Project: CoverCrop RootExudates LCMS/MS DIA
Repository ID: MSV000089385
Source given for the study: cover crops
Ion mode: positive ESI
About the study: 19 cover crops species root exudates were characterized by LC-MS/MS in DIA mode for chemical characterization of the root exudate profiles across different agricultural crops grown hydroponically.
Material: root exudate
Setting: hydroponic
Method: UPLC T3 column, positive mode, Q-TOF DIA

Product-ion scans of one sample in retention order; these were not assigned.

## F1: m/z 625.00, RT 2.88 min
mass|I(rel)
69.045|17
77.039|10
79.055|10
84.960|38
91.055|20
97.970|10
107.050|15
112.112|17
114.092|38
115.054|13
120.080|11
121.029|11
138.055|26
141.068|10
143.074|12
149.024|10
152.070|10
158.095|21
167.118|10
201.047|33
204.982|19
231.119|13
261.131|17
265.191|44
266.188|11
273.095|39
279.093|36
281.148|100
282.151|12
303.140|11
304.138|17
323.112|21
340.041|10
366.200|11
393.247|52
394.252|11

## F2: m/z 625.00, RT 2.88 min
mass|I(rel)
69.045|9
77.038|8
84.960|29
91.055|15
97.970|8
107.050|10
112.112|13
114.092|32
115.055|11
120.081|8
121.030|8
138.056|21
141.066|9
143.072|8
149.024|8
152.069|7
153.101|11
158.097|19
167.119|8
201.047|23
204.982|17
231.120|10
261.132|10
265.191|26
273.094|29
279.094|28
281.148|100
282.151|16
304.138|15
319.138|7
323.110|15
366.200|7
393.247|42
394.249|8
455.117|7
479.155|8

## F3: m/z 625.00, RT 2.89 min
mass|I(rel)
69.046|7
77.038|6
84.960|23
91.055|13
93.991|7
96.961|6
107.050|10
112.113|12
114.092|33
115.055|10
120.082|8
121.029|8
138.056|18
141.067|8
143.072|7
149.024|8
152.070|7
153.099|9
158.097|19
160.992|6
190.122|7
201.047|21
204.982|19
231.122|9
261.132|6
265.191|18
273.096|25
279.095|24
281.148|100
282.150|13
304.138|12
319.138|7
323.111|14
393.248|39
394.251|6
479.157|6

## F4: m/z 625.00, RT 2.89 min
mass|I(rel)
77.039|8
84.960|22
91.055|11
93.990|7
97.969|6
107.050|9
112.113|10
114.092|31
115.054|10
121.029|9
138.055|14
141.067|9
143.074|10
149.024|10
152.070|7
153.100|10
158.097|21
160.991|7
190.123|11
193.967|6
201.047|22
204.982|26
231.121|10
261.131|6
265.191|16
273.095|25
279.095|24
281.148|100
282.152|14
304.138|10
319.135|6
323.111|19
366.198|6
393.248|37
394.251|8
455.118|7

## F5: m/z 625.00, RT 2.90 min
mass|I(rel)
77.039|9
84.960|25
91.055|15
93.989|9
107.049|9
112.113|12
114.092|32
115.054|13
120.081|7
121.029|15
138.056|17
141.067|8
143.074|15
149.024|12
152.069|11
153.100|11
158.097|27
160.992|13
190.123|18
193.967|10
201.047|26
204.981|42
231.122|13
265.191|19
273.095|35
279.095|30
281.148|100
282.151|13
304.138|13
319.137|10
323.112|27
366.202|8
371.009|8
393.248|52
394.250|10
455.118|9

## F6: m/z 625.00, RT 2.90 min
mass|I(rel)
77.039|9
84.960|32
91.055|18
93.989|15
107.049|13
112.113|18
114.092|34
115.055|16
120.081|11
121.029|22
138.056|19
141.067|9
143.073|17
149.024|20
152.070|14
158.097|47
160.991|19
190.123|29
193.966|16
201.047|35
204.982|72
231.120|15
265.191|25
273.095|53
279.094|38
281.148|100
282.150|14
304.136|15
319.136|12
323.111|54
366.199|11
371.009|13
393.247|68
394.249|11
409.239|10
455.119|13

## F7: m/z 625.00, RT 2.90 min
mass|I(rel)
55.054|30
58.065|23
65.039|22
69.045|35
70.065|24
77.039|32
79.055|22
79.991|18
81.070|26
83.086|26
84.960|100
91.055|38
93.989|29
97.969|18
107.049|21
112.113|28
114.092|43
115.054|18
121.028|31
138.056|22
143.074|18
149.023|20
158.097|55
160.992|21
190.124|38
193.968|25
201.048|36
204.982|91
265.192|35
273.095|76
279.095|46
281.148|86
319.140|18
323.112|71
371.010|20
393.249|73

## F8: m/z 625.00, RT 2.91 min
mass|I(rel)
77.040|13
84.960|38
91.055|26
93.989|17
107.050|16
112.113|22
114.092|31
115.054|22
121.029|26
138.056|23
143.074|23
149.024|25
152.069|19
158.096|68
160.991|21
162.092|13
167.118|14
190.123|47
193.967|19
201.047|38
204.981|85
215.055|13
231.122|14
265.191|36
273.095|100
279.094|45
281.148|68
304.139|23
319.137|21
323.111|76
366.201|15
371.008|17
393.248|88
394.252|14
409.242|13
455.115|19

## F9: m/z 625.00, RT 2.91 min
mass|I(rel)
84.961|36
91.055|22
93.989|13
96.045|11
107.049|15
112.112|19
114.092|25
115.054|23
120.082|11
121.028|18
138.056|19
143.075|21
149.024|17
152.070|17
158.097|61
160.991|16
162.092|11
190.123|51
193.967|12
201.047|42
204.981|51
216.139|12
222.150|14
231.121|14
265.191|32
273.095|100
279.094|44
281.149|54
295.165|13
304.137|16
319.137|22
323.110|48
366.200|14
393.248|72
394.252|15
455.116|17

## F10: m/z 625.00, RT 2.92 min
mass|I(rel)
77.039|18
79.055|12
84.960|36
91.054|22
96.045|15
107.049|18
112.112|18
114.092|26
115.054|29
120.081|16
121.028|14
133.065|14
138.056|24
143.075|26
149.024|17
152.070|19
158.097|75
162.091|13
190.123|57
201.047|39
204.982|29
222.150|13
231.120|16
265.191|31
273.095|100
279.094|37
281.148|51
295.166|14
304.138|24
319.136|28
323.111|29
366.201|14
393.248|76
394.250|14
435.130|16
455.115|20

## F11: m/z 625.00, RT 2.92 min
mass|I(rel)
77.039|20
84.960|45
91.055|29
96.045|22
97.970|12
105.071|15
107.050|23
112.113|23
114.092|29
115.055|36
121.028|12
133.065|18
138.055|25
143.073|27
149.023|13
152.070|21
158.097|86
162.090|15
190.123|74
201.047|42
204.981|16
222.149|18
231.121|22
265.192|32
273.095|100
279.095|42
281.147|52
295.166|13
304.138|21
319.136|29
323.111|19
366.200|19
393.247|77
394.249|16
435.130|23
455.115|19

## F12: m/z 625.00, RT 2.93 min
mass|I(rel)
77.039|20
84.960|52
91.055|30
96.045|22
105.070|13
107.050|22
112.112|25
114.092|31
115.055|43
120.081|18
133.066|19
138.055|27
143.073|31
149.023|14
152.070|23
157.089|15
158.097|100
162.091|16
190.123|73
201.047|41
222.150|21
231.121|22
265.191|36
273.095|81
279.095|52
281.148|54
294.179|15
295.165|16
303.141|13
304.139|25
319.137|32
366.200|20
393.247|80
394.248|15
435.128|35
455.118|19

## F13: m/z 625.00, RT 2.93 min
mass|I(rel)
77.039|15
84.960|41
91.055|21
96.045|15
105.070|11
107.050|19
112.112|16
114.092|26
115.054|33
120.081|12
133.066|15
138.055|18
143.074|30
152.070|22
157.088|11
158.097|100
159.100|14
162.092|12
190.124|47
201.047|32
222.149|17
231.122|18
265.192|31
273.096|50
279.095|40
280.118|10
281.147|46
294.179|13
295.166|15
304.139|19
319.138|28
366.201|20
393.248|59
394.251|11
435.129|25
455.117|16

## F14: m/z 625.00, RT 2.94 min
mass|I(rel)
77.039|12
84.960|39
91.055|21
96.045|10
97.969|10
107.050|15
112.113|16
114.092|23
115.054|28
120.081|10
121.088|11
138.056|19
143.073|29
152.070|23
157.089|12
158.097|100
159.100|12
190.123|34
201.047|28
222.149|23
231.122|14
262.151|10
265.192|35
273.095|33
279.095|33
281.148|48
294.179|17
303.141|10
304.138|22
319.137|28
345.152|11
366.201|17
393.247|55
394.251|11
435.129|19
455.119|15

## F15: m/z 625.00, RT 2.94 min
mass|I(rel)
77.039|12
84.960|38
91.055|22
105.034|9
107.050|13
112.112|15
114.092|22
115.054|27
120.081|10
121.088|16
138.055|20
143.074|27
152.070|23
157.089|14
158.096|100
159.100|12
190.123|22
201.047|29
222.150|36
229.152|10
265.191|26
273.094|25
279.094|32
280.116|9
281.148|42
294.179|18
295.167|14
303.142|11
304.139|19
319.137|28
345.151|9
366.200|18
393.247|52
394.250|9
435.124|9
455.119|14

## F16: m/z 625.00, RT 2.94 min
mass|I(rel)
77.040|14
84.960|41
91.054|21
97.969|10
105.034|10
107.050|16
112.113|17
114.092|24
115.054|25
120.082|11
121.088|20
138.055|21
143.073|27
152.071|23
157.089|11
158.097|100
159.100|12
190.123|13
201.047|31
222.149|49
261.130|10
262.152|9
265.192|30
273.095|25
279.094|37
281.148|51
294.179|26
295.168|15
303.142|11
304.138|22
319.138|33
345.152|12
366.202|23
393.247|57
394.253|10
455.119|16

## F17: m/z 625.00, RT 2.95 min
mass|I(rel)
77.039|17
84.960|54
91.054|29
97.968|12
105.033|13
107.050|19
112.113|24
114.091|37
115.054|31
120.082|13
121.088|26
138.056|28
143.073|30
152.070|30
157.090|14
158.097|100
190.124|14
201.047|45
222.149|59
261.131|14
262.150|17
265.190|36
273.096|25
279.095|52
281.148|71
294.179|39
295.169|19
303.141|16
304.138|33
319.137|46
333.116|13
345.153|17
366.201|33
393.246|70
394.250|15
455.117|25

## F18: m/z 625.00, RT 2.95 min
mass|I(rel)
77.039|27
84.960|75
91.055|34
105.035|22
107.049|25
112.113|34
114.092|44
115.055|25
120.081|18
121.089|25
138.056|35
143.074|28
152.070|35
157.089|16
158.097|90
201.047|47
213.089|17
222.150|63
257.186|22
261.131|18
265.192|42
273.094|27
279.094|58
280.103|17
281.148|100
294.179|50
295.169|29
303.143|23
304.139|43
319.137|60
345.152|19
366.200|48
393.247|86
394.249|17
410.227|20
455.116|36

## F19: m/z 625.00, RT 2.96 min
mass|I(rel)
77.039|23
84.960|62
91.055|33
97.969|15
105.033|22
107.050|21
112.112|30
114.092|45
115.054|21
138.055|34
143.075|21
152.069|32
158.096|53
201.047|38
213.088|21
222.149|30
257.186|27
261.131|20
262.150|22
265.191|36
273.095|26
279.093|53
281.147|100
294.178|38
295.166|27
303.140|21
304.138|39
305.152|17
319.137|58
345.152|16
366.201|51
393.247|83
394.249|17
410.225|21
419.154|20
455.116|36

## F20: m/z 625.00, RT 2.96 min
mass|I(rel)
77.039|24
84.960|69
91.055|32
105.034|27
107.051|24
112.112|33
114.092|42
115.054|17
120.081|17
127.040|24
138.055|34
152.071|35
158.097|45
201.047|51
213.089|26
222.148|21
257.186|39
261.130|20
262.152|20
265.191|49
273.095|29
279.094|57
281.148|100
282.150|19
294.180|33
295.167|45
303.140|20
304.138|46
305.158|16
319.137|78
345.151|20
366.201|69
393.246|78
410.227|21
419.154|24
455.117|42

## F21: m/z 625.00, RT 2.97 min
mass|I(rel)
77.040|22
84.960|58
91.055|28
105.034|23
107.050|19
112.113|29
114.092|38
115.053|14
120.081|14
127.039|15
138.056|38
152.069|20
158.097|27
201.047|43
213.087|25
257.186|24
261.131|20
262.152|13
265.191|38
273.096|22
275.112|15
279.094|47
281.148|100
282.151|14
294.180|19
295.167|43
303.141|16
304.138|44
305.156|18
319.137|62
345.152|15
366.200|72
393.247|67
410.223|16
419.151|18
455.116|36

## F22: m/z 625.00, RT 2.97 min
mass|I(rel)
69.045|13
77.039|20
84.960|58
91.055|23
105.034|26
107.050|15
112.113|25
114.092|39
115.054|13
127.040|19
138.056|37
152.069|21
158.095|18
167.084|13
201.047|39
213.087|28
257.186|15
261.132|21
265.192|40
273.094|20
279.094|45
281.148|100
282.151|14
294.178|13
295.166|52
303.142|14
304.138|47
305.152|21
319.137|69
345.152|17
366.200|90
367.203|15
393.247|64
419.154|16
455.117|42
508.251|13

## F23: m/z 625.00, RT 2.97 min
mass|I(rel)
69.045|10
77.039|16
84.960|43
91.055|20
97.969|10
105.034|19
107.049|14
112.112|20
114.092|41
127.039|15
138.056|33
152.067|19
158.096|14
165.071|11
167.086|11
201.047|28
213.087|22
261.131|15
265.192|32
273.096|12
279.093|31
281.148|100
282.151|15
295.166|41
304.138|42
305.155|19
319.136|57
333.116|10
345.154|18
366.200|78
367.202|14
393.247|49
410.227|11
419.153|10
455.117|29
508.252|14

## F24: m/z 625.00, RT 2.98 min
mass|I(rel)
69.045|8
77.039|10
84.960|28
91.055|12
95.024|9
97.970|7
105.033|10
107.049|9
112.113|14
114.092|30
127.040|9
138.056|24
152.071|9
158.096|8
165.071|8
167.083|9
201.046|17
213.087|14
255.172|7
261.132|12
265.191|24
275.110|7
279.094|25
281.148|100
282.151|13
295.165|20
303.141|7
304.137|28
305.156|13
319.137|43
333.118|9
345.152|13
366.200|53
367.203|8
393.247|31
455.117|21

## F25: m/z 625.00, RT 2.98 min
mass|I(rel)
77.039|8
84.960|23
91.055|11
95.024|8
105.035|10
107.049|11
112.112|12
114.092|29
127.040|9
138.056|24
152.068|9
158.097|6
165.070|6
167.084|6
201.047|21
213.089|8
214.144|6
261.132|12
265.192|21
275.111|8
279.095|24
280.097|6
281.148|100
281.188|6
282.152|14
295.166|12
304.138|24
305.156|14
319.137|44
333.117|7
345.153|13
366.200|43
367.203|7
393.247|28
394.249|6
455.116|20

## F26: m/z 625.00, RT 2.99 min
mass|I(rel)
77.040|13
84.960|26
91.055|11
94.066|6
95.024|6
105.034|11
107.050|11
112.113|13
114.092|32
127.038|8
138.055|26
149.023|6
158.095|6
183.113|6
201.047|21
232.947|6
261.133|14
262.154|6
265.191|26
266.191|7
275.110|10
279.095|24
281.148|100
282.150|12
295.167|7
303.142|7
304.137|31
305.155|18
319.137|48
320.141|7
333.116|9
345.153|17
366.200|44
367.205|9
393.247|29
455.118|22

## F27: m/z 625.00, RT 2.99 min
mass|I(rel)
77.039|14
79.054|8
84.960|34
91.055|15
105.034|14
107.049|12
112.113|16
114.091|35
115.056|7
127.039|8
138.056|29
152.069|8
158.097|9
188.093|8
201.047|26
212.060|8
261.131|18
262.152|13
265.192|39
266.189|9
275.111|11
279.094|29
281.148|100
281.187|8
282.151|14
304.138|47
305.156|31
319.137|69
320.141|9
333.118|10
345.152|18
366.200|57
367.202|10
393.247|39
394.250|8
455.116|23

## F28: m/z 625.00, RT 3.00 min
mass|I(rel)
77.039|15
84.960|40
91.055|22
105.034|18
107.050|16
112.113|21
114.092|32
120.082|10
127.041|13
138.056|32
149.024|9
167.118|12
183.113|9
201.047|26
232.947|11
261.132|26
262.151|15
265.191|59
266.191|13
275.111|10
279.094|33
281.148|84
282.151|11
304.138|81
305.154|44
319.137|100
320.142|13
333.117|12
345.152|22
366.200|62
367.203|12
378.236|11
393.247|48
394.249|9
410.230|9
455.116|32

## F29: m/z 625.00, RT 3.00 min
mass|I(rel)
69.045|8
77.039|15
84.960|37
91.054|15
104.050|8
105.033|14
107.051|14
112.112|18
114.092|21
120.081|8
127.039|11
133.064|9
138.055|23
149.070|9
167.119|12
183.113|11
201.047|32
232.946|9
261.132|24
262.153|12
265.192|58
266.190|14
279.094|33
281.148|44
281.187|10
304.138|94
305.155|51
319.137|100
320.140|11
333.118|8
345.151|18
366.200|42
378.237|8
393.247|46
394.250|9
455.118|31

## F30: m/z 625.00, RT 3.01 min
mass|I(rel)
69.045|9
77.039|12
79.055|8
84.960|36
91.055|16
97.970|8
104.050|8
105.034|15
107.050|12
112.112|14
114.092|17
120.081|9
127.040|10
138.056|22
152.069|10
156.139|11
167.119|11
174.147|8
183.113|10
201.047|27
261.131|27
262.147|13
265.192|56
266.193|9
279.094|32
281.148|24
281.188|10
304.138|95
305.156|54
319.137|100
320.141|12
345.152|14
366.200|21
393.248|48
394.251|10
455.118|28

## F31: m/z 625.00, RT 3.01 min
mass|I(rel)
77.039|13
79.054|7
84.960|27
91.055|14
104.051|8
105.033|12
107.050|9
112.112|14
114.091|12
127.040|9
138.055|15
147.056|8
149.072|7
156.139|14
174.148|9
183.113|8
201.048|24
261.131|24
262.145|10
265.191|42
266.193|10
279.094|25
281.148|13
281.186|11
304.137|69
305.155|58
306.160|9
319.137|100
320.141|14
345.152|12
366.198|11
378.236|9
393.247|44
394.251|10
410.229|9
455.117|26

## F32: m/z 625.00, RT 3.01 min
mass|I(rel)
77.039|12
84.960|27
91.054|14
104.050|7
105.034|13
107.049|9
112.112|12
114.092|11
127.038|8
138.055|15
147.056|6
149.071|7
156.138|14
174.149|9
188.093|8
201.047|21
249.158|9
259.115|7
261.131|24
265.192|36
266.190|9
277.156|7
279.094|23
281.147|9
281.187|14
304.137|41
305.157|63
306.162|8
319.137|100
320.141|14
345.152|10
378.237|9
393.247|44
394.249|8
410.225|7
455.118|22

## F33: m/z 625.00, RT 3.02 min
mass|I(rel)
69.045|6
77.039|10
79.054|6
84.960|25
91.055|14
100.113|8
104.050|7
105.034|12
107.050|10
112.113|10
114.092|9
127.040|7
138.056|17
147.055|6
151.124|6
156.139|11
174.149|7
188.094|9
201.048|23
249.158|10
261.132|23
265.192|25
266.192|6
279.094|24
281.186|15
304.138|22
305.157|65
306.162|9
319.138|100
320.140|12
345.152|9
378.237|11
393.247|47
394.252|8
410.228|8
455.118|22

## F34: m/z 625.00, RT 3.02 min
mass|I(rel)
77.039|11
84.960|24
91.054|11
94.066|5
100.112|8
104.050|7
105.034|11
107.050|9
112.113|11
114.093|8
115.055|6
127.040|7
138.056|16
152.072|6
156.138|8
188.094|9
201.047|18
249.158|13
261.132|20
265.192|21
266.191|6
279.094|22
281.149|7
281.186|12
304.139|9
305.158|80
306.162|11
317.123|6
319.137|100
320.141|12
345.152|7
378.237|11
393.247|44
394.248|10
410.225|8
455.116|20

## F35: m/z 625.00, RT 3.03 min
mass|I(rel)
77.039|7
84.960|21
91.054|12
100.112|10
104.049|5
105.034|10
107.050|8
112.113|10
114.092|9
127.040|7
133.066|6
138.055|19
152.070|7
183.112|5
188.094|8
201.047|14
249.158|14
261.131|20
265.192|19
279.095|19
281.146|5
281.187|8
305.158|100
306.161|13
317.120|5
319.137|98
320.140|11
321.136|5
333.115|5
345.152|5
378.235|8
380.215|5
393.248|45
394.250|8
410.228|10
455.117|19

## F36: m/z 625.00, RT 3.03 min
mass|I(rel)
77.039|6
79.055|4
84.960|18
91.055|10
100.112|9
104.050|5
105.035|8
107.050|6
112.113|9
114.092|8
127.041|6
130.050|5
133.067|5
138.055|18
152.070|5
188.093|5
201.047|16
249.159|13
261.132|16
265.192|15
279.094|14
281.148|6
281.188|7
294.177|5
305.158|100
306.161|12
317.123|5
319.137|79
320.140|10
321.132|5
378.236|6
380.217|5
393.248|39
394.249|8
410.228|6
455.117|15

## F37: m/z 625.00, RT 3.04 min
mass|I(rel)
77.039|4
84.045|3
84.960|14
91.055|7
94.066|4
100.112|7
105.034|6
107.049|5
112.113|7
114.092|5
120.082|3
127.039|4
130.050|4
133.066|4
138.055|13
152.070|4
188.096|4
201.048|10
249.158|9
261.131|13
265.192|12
266.189|3
279.094|11
281.150|4
281.188|3
305.158|100
306.162|12
317.122|5
319.137|64
320.141|8
345.152|3
380.216|3
393.247|32
394.249|5
410.226|5
455.117|13

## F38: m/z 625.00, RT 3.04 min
mass|I(rel)
77.039|4
84.046|3
84.961|12
91.055|6
94.066|3
100.112|7
105.034|5
107.049|4
112.112|6
114.091|4
127.039|4
130.051|5
138.056|10
152.069|3
201.047|9
212.129|3
249.159|8
261.132|10
265.191|10
275.110|3
279.094|10
281.149|3
294.179|3
305.158|100
306.161|14
307.163|3
317.122|4
319.137|59
320.141|7
378.236|3
380.215|3
392.213|3
393.247|27
394.248|5
410.227|3
455.119|11

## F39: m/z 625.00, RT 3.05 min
mass|I(rel)
77.039|3
84.045|4
84.960|9
91.055|5
97.970|2
100.112|6
105.035|5
107.049|3
112.112|5
114.092|4
127.041|4
130.050|5
138.056|5
152.070|4
183.113|2
201.048|6
212.129|3
249.158|6
261.132|9
265.191|8
275.111|3
279.094|7
294.178|3
305.158|100
306.162|12
307.163|2
317.120|3
319.137|53
320.139|6
321.130|3
365.171|2
380.219|3
393.247|21
394.250|3
410.225|3
455.117|10

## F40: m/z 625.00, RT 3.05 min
mass|I(rel)
77.039|3
83.087|2
84.044|3
84.960|8
91.055|4
94.066|2
100.112|5
105.034|4
107.050|4
112.113|5
114.092|3
127.039|4
130.050|6
137.062|2
138.056|3
152.070|3
201.048|6
212.129|3
249.158|5
261.132|7
265.192|7
266.191|2
275.110|3
279.094|6
305.158|100
306.161|13
319.137|49
320.139|6
321.126|3
365.173|2
380.217|2
392.219|2
393.248|17
394.250|3
410.227|2
455.118|10
